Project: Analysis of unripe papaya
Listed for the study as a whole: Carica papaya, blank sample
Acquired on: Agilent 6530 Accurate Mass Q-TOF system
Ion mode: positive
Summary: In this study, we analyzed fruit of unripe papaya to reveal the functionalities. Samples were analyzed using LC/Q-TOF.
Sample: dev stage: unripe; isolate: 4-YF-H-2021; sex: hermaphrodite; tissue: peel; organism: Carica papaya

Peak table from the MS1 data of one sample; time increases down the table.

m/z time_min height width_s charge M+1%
185.096 42.03 2.2e3 4 - -
193.143 42.03 1.2e3 5 - -
138.971 42.04 1.1e3 17 - -
102.089 42.04 1.4e3 8 - -
183.964 42.04 1.2e3 4 - -
274.273 42.05 1.6e3 14 - -
408.309 42.09 1.4e3 15 - -
239.131 42.11 2.0e3 4 - -
218.211 42.14 1.2e3 2 - -
313.905 42.14 1.2e3 7 - -
238.181 42.14 1.4e3 7 - -
158.080 42.15 2.5e3 8 - -
228.195 42.16 1.5e3 19 - -
408.306 42.16 1.4e3 3 - -
484.383 42.18 1.3e3 15 - -
158.081 42.19 2.3e3 20 - -
183.962 42.20 1.5e3 15 - -
141.944 42.20 1.3e3 6 - -
114.091 42.21 1.3e3 20 - -
694.140 42.21 2.1e3 20 - -
924.015 42.22 2.1e3 20 - -
218.210 42.22 1.3e3 5 - -
141.948 42.23 1.3e3 2 - -
354.929 42.24 1.3e3 3 - -
163.075 42.24 2.1e3 21 - -
383.331 42.24 2.1e3 18 - -
193.144 42.24 1.3e3 2 - -
185.093 42.26 2.7e3 15 - -
218.211 42.26 1.3e3 1 - -
239.129 42.26 2.1e3 9 - -
228.193 42.26 1.5e3 2 - -
157.062 42.27 1.1e3 2 - -
224.989 42.29 1.5e3 23 - -
748.037 42.29 1.3e3 20 - -
141.951 42.29 1.5e3 3 - -
183.964 42.33 1.6e3 2 - -
102.088 42.34 1.3e3 7 - -
261.111 42.35 2.8e3 7 - -
239.130 42.37 1.8e3 2 - -
354.931 42.38 1.7e3 20 - -
183.963 42.38 1.9e3 20 - -
239.127 42.38 1.6e3 4 - -
218.209 42.39 1.2e3 8 - -
313.905 42.40 2.2e3 30 - -
694.140 42.42 1.7e3 20 - -
96.938 42.43 1.2e3 2 - -
137.964 42.44 2.4e3 8 - -
158.965 42.44 1.2e3 2 - -
158.964 42.46 1.8e3 2 - -
185.098 42.46 1.8e3 5 - -
141.954 42.47 2.2e3 11 - -
238.180 42.47 1.9e3 28 - -
239.128 42.48 1.8e3 25 - -
238.183 42.51 1.4e3 3 - -
408.306 42.53 1.3e3 7 - -
185.095 42.56 1.9e3 12 - -
183.963 42.57 1.4e3 15 - -
126.963 42.59 1.9e3 3 - -
158.081 42.60 1.7e3 13 - -
105.953 42.60 1.2e3 12 - -
144.981 42.62 1.8e3 13 - -
274.271 42.62 1.2e3 1 - -
163.132 42.65 1.6e3 9 - -
97.966 42.65 1.3e3 2 - -
99.926 42.73 1.4e3 18 - -
163.131 42.73 1.3e3 11 - -
748.037 42.75 1.2e3 16 - -
924.015 42.75 2.4e3 20 - -
185.093 42.75 1.8e3 7 - -
140.990 42.76 2.4e3 5 - -
201.996 42.76 1.2e3 3 - -
158.968 42.78 1.8e3 14 - -
408.309 42.78 1.2e3 5 - -
238.182 42.81 1.3e3 6 - -
110.008 42.82 1.5e3 26 - -
142.989 42.82 1.7e3 4 - -
158.970 42.83 2.6e3 7 - -
127.020 42.83 1.2e3 2 - -
201.992 42.84 1.2e3 5 - -
114.091 42.84 1.1e3 11 - -
163.073 42.85 1.2e3 3 - -
90.508 42.86 1.4e3 9 - -
114.959 42.86 1.2e3 2 - -
261.107 42.86 1.2e3 1 - -
408.309 42.87 1.4e3 5 - -
142.992 42.88 1.8e3 2 - -
185.094 42.88 1.5e3 4 - -
239.127 42.88 1.4e3 4 - -
114.958 42.90 1.5e3 1 - -
84.944 42.90 1.2e3 2 - -
125.967 42.90 2.4e3 24 - -
142.987 42.91 1.6e3 2 - -
185.094 42.92 1.7e3 1 - -
135.927 42.94 1.3e3 9 - -
178.990 42.95 1.4e3 32 - -
157.979 42.95 1.2e3 2 - -
114.962 42.95 1.4e3 5 - -
201.997 42.95 1.9e3 13 - -
133.930 42.96 1.4e3 16 - -
111.944 42.97 2.2e3 22 - -
261.109 42.97 1.4e3 13 - -
144.980 42.98 2.9e3 24 - -
83.938 42.99 1.8e3 23 - -
115.956 42.99 1.7e3 3 - -
924.014 42.99 2.1e3 21 - -
87.935 42.99 2.1e3 24 - -
127.963 42.99 1.2e3 5 - -
748.034 42.99 1.1e3 2 - -
158.969 43.00 2.6e3 3 - -
115.951 43.01 1.5e3 2 - -
96.970 43.01 1.2e3 4 - -
174.955 43.01 1.1e3 3 - -
84.948 43.01 1.4e3 8 - -
157.977 43.02 1.5e3 8 - -
163.075 43.02 1.4e3 9 - -
88.934 43.03 1.2e3 5 - -
121.139 43.04 2.9e3 21 - -
142.986 43.04 1.6e3 2 - -
109.945 43.05 1.2e3 10 - -
102.956 43.06 1.5e3 14 - -
146.977 43.07 1.4e3 3 - -
185.092 43.08 1.4e3 2 - -
130.159 43.08 1.1e3 16 - -
142.988 43.09 1.8e3 4 - -
111.980 43.09 1.2e3 9 - -
80.941 43.12 2.7e3 24 - -
239.129 43.12 1.2e3 9 - -
157.979 43.13 1.3e3 3 - -
115.953 43.14 1.2e3 3 - -
181.983 43.14 1.2e3 3 - -
87.930 43.15 1.7e3 1 - -
154.967 43.17 3.0e3 49 - -
157.976 43.17 1.7e3 4 - -
113.955 43.18 2.1e3 4 - -
121.967 43.19 2.6e3 20 - -
125.972 43.20 1.8e3 9 - -
99.931 43.21 2.4e3 5 - -
157.977 43.22 1.3e3 3 - -
142.986 43.23 1.8e3 1 - -
113.958 43.24 2.4e3 7 - -
87.929 43.24 1.9e3 3 - -
200.000 43.24 1.3e3 8 - -
694.141 43.25 1.3e3 21 - -
130.158 43.26 1.3e3 9 - -
59.060 43.26 1.2e3 2 - -
87.931 43.29 1.7e3 2 - -
157.976 43.31 1.5e3 7 - -
142.993 43.31 1.4e3 2 - -
111.945 43.33 1.2e3 6 - -
99.929 43.33 2.6e3 16 - -
163.131 43.34 1.2e3 15 - -
98.013 43.34 1.2e3 5 - -
146.980 43.36 1.3e3 15 - -
142.960 43.37 1.8e3 2 - -
199.998 43.37 1.6e3 10 - -
246.863 43.38 1.4e3 6 - -
114.982 43.38 1.4e3 4 - -
694.142 43.38 1.2e3 9 - -
172.956 43.39 1.3e3 2 - -
113.961 43.40 2.5e3 10 - -
157.979 43.40 1.2e3 3 - -
138.975 43.41 2.2e3 2 - -
59.058 43.41 1.2e3 15 - -
139.978 43.42 1.7e3 2 - -
246.860 43.42 1.6e3 7 - -
98.012 43.42 1.5e3 12 - -
261.109 43.43 1.3e3 16 - -
178.990 43.43 1.3e3 3 - -
125.970 43.45 1.5e3 11 - -
96.968 43.46 1.2e3 4 - -
100.951 43.46 1.9e3 1 - -
239.129 43.48 1.2e3 4 - -
112.958 43.48 1.1e3 3 - -
100.956 43.51 2.0e3 5 - -
246.863 43.52 1.2e3 5 - -
105.956 43.53 1.7e3 3 - -
123.966 43.53 1.3e3 30 - -
142.964 43.55 2.1e3 2 - -
125.967 43.56 1.4e3 2 - -
694.140 43.56 1.3e3 5 - -
246.862 43.57 1.8e3 16 - -
99.927 43.58 2.4e3 12 - -
139.972 43.59 1.8e3 2 - -
100.956 43.60 1.8e3 5 - -
163.133 43.61 1.2e3 1 - -
924.015 43.61 2.3e3 21 - -
146.979 43.61 1.5e3 36 - -
694.144 43.61 1.2e3 2 - -
142.959 43.62 2.1e3 3 - -
139.977 43.63 1.4e3 1 - -
98.012 43.63 1.6e3 7 - -
125.966 43.65 1.6e3 5 - -
287.889 43.67 1.7e3 22 - -
142.958 43.69 1.7e3 1 - -
100.954 43.69 1.8e3 5 - -
128.955 43.70 1.8e3 19 - -
98.013 43.70 1.5e3 3 - -
139.972 43.71 1.6e3 2 - -
142.964 43.73 1.8e3 3 - -
142.961 43.73 1.6e3 5 - -
172.959 43.74 1.2e3 3 - -
98.011 43.75 1.2e3 1 - -
694.140 43.77 1.5e3 6 - -
100.949 43.78 1.1e3 2 - -
59.057 43.78 1.2e3 4 - -
112.956 43.79 1.2e3 4 - -
172.957 43.79 1.2e3 2 - -
100.954 43.79 1.8e3 1 - -
139.974 43.80 1.5e3 5 - -
200.000 43.81 2.0e3 26 - -
98.012 43.81 1.3e3 5 - -
131.930 43.82 2.3e3 51 - -
100.931 43.83 1.5e3 3 - -
172.963 43.83 1.1e3 5 - -
145.955 43.83 1.2e3 7 - -
246.860 43.84 1.6e3 7 - -
287.889 43.84 1.6e3 11 - -
114.981 43.85 1.7e3 14 - -
98.012 43.88 1.8e3 12 - -
100.955 43.91 1.6e3 8 - -
158.000 43.92 1.3e3 4 - -
139.971 43.95 1.7e3 1 - -
246.863 43.95 1.5e3 5 - -
99.968 43.95 1.8e3 18 - -
112.957 43.95 1.2e3 5 - -
138.976 43.96 1.4e3 3 - -
97.934 43.96 1.2e3 2 - -
287.887 43.97 1.8e3 3 - -
69.994 43.97 1.7e3 12 - -
694.140 43.98 1.2e3 14 - -
138.972 43.98 1.1e3 2 - -
126.966 43.99 1.7e3 2 - -
199.998 43.99 1.6e3 1 - -
144.981 44.00 2.8e3 95 - -
123.966 44.00 1.2e3 27 - -
142.962 44.00 1.7e3 3 - -
178.988 44.01 1.2e3 2 - -
139.974 44.02 1.2e3 1 - -
223.987 44.02 1.3e3 26 - -
287.890 44.03 1.2e3 2 - -
246.861 44.04 1.6e3 13 - -
142.966 44.04 1.4e3 2 - -
172.961 44.05 1.5e3 6 - -
120.969 44.06 1.3e3 8 - -
112.960 44.07 1.3e3 7 - -
131.929 44.08 2.2e3 3 - -
59.056 44.08 1.1e3 8 - -
85.942 44.09 1.2e3 11 - -
157.999 44.09 1.4e3 7 - -
98.012 44.10 1.6e3 11 - -
114.981 44.11 1.2e3 6 - -
200.000 44.12 1.9e3 24 - -
142.966 44.12 1.6e3 1 - -
139.974 44.13 1.3e3 2 - -
100.955 44.13 1.3e3 5 - -
112.957 44.13 1.2e3 3 - -
172.965 44.13 1.2e3 3 - -
158.001 44.17 1.8e3 2 - -
142.963 44.18 1.6e3 6 - -
138.969 44.18 1.3e3 3 - -
100.931 44.20 1.5e3 3 - -
114.980 44.21 1.3e3 4 - -
112.959 44.21 1.2e3 4 - -
287.888 44.23 1.8e3 35 - -
172.963 44.24 1.4e3 5 - -
175.976 44.25 1.3e3 27 - -
139.966 44.26 1.8e3 15 - -
125.965 44.27 2.5e3 68 - -
178.990 44.27 1.5e3 34 - -
694.140 44.29 1.2e3 9 - -
154.967 44.30 2.1e3 17 - -
100.950 44.32 1.3e3 2 - -
100.932 44.32 1.5e3 5 - -
96.960 44.32 1.2e3 2 - -
142.962 44.34 1.7e3 9 - -
112.958 44.34 1.3e3 5 - -
924.014 44.36 2.4e3 21 - -
172.962 44.37 1.2e3 3 - -
98.012 44.39 1.5e3 9 - -
97.935 44.41 1.2e3 4 - -
223.988 44.42 1.2e3 8 - -
128.953 44.43 1.9e3 51 - -
100.931 44.46 1.2e3 3 - -
120.968 44.47 1.4e3 19 - -
98.013 44.48 1.1e3 3 - -
199.999 44.48 1.8e3 6 - -
112.958 44.49 1.2e3 8 - -
114.979 44.49 1.2e3 2 - -
115.931 44.50 1.2e3 3 - -
178.990 44.51 1.2e3 11 - -
142.961 44.51 2.1e3 3 - -
143.960 44.51 1.6e3 17 - -
97.934 44.52 1.3e3 2 - -
100.931 44.53 1.2e3 8 - -
142.965 44.57 1.5e3 1 - -
139.966 44.58 1.5e3 6 - -
175.976 44.58 1.3e3 10 - -
100.956 44.58 1.3e3 7 - -
223.988 44.58 1.3e3 8 - -
142.963 44.61 1.5e3 5 - -
139.970 44.61 1.4e3 2 - -
114.981 44.61 1.3e3 7 - -
97.933 44.62 1.1e3 4 - -
114.984 44.64 1.2e3 2 - -
85.942 44.65 1.3e3 30 - -
100.932 44.67 1.3e3 7 - -
139.970 44.67 1.4e3 2 - -
128.953 44.68 2.1e3 20 - -
112.959 44.69 1.5e3 20 - -
287.888 44.70 1.2e3 4 - -
175.976 44.70 1.4e3 6 - -
142.961 44.72 1.8e3 3 - -
184.985 44.73 1.2e3 20 - -
287.885 44.73 1.2e3 1 - -
139.967 44.73 1.6e3 1 - -
246.861 44.74 1.3e3 10 - -
175.978 44.74 1.2e3 2 - -
114.981 44.76 1.6e3 7 - -
100.932 44.76 1.2e3 4 - -
154.968 44.78 2.0e3 29 - -
181.978 44.80 1.4e3 11 - -
97.934 44.80 1.2e3 2 - -
98.012 44.80 1.5e3 11 - -
114.981 44.84 1.5e3 10 - -
139.967 44.85 1.6e3 6 - -
142.962 44.85 1.7e3 9 - -
139.971 44.85 1.4e3 2 - -
246.861 44.88 1.2e3 6 - -
100.929 44.88 1.5e3 2 - -
116.976 44.90 1.4e3 27 - -
287.889 44.92 1.2e3 6 - -
97.932 44.92 1.3e3 9 - -
172.961 44.92 1.2e3 2 - -
100.932 44.95 1.3e3 4 - -
116.974 44.96 1.2e3 1 - -
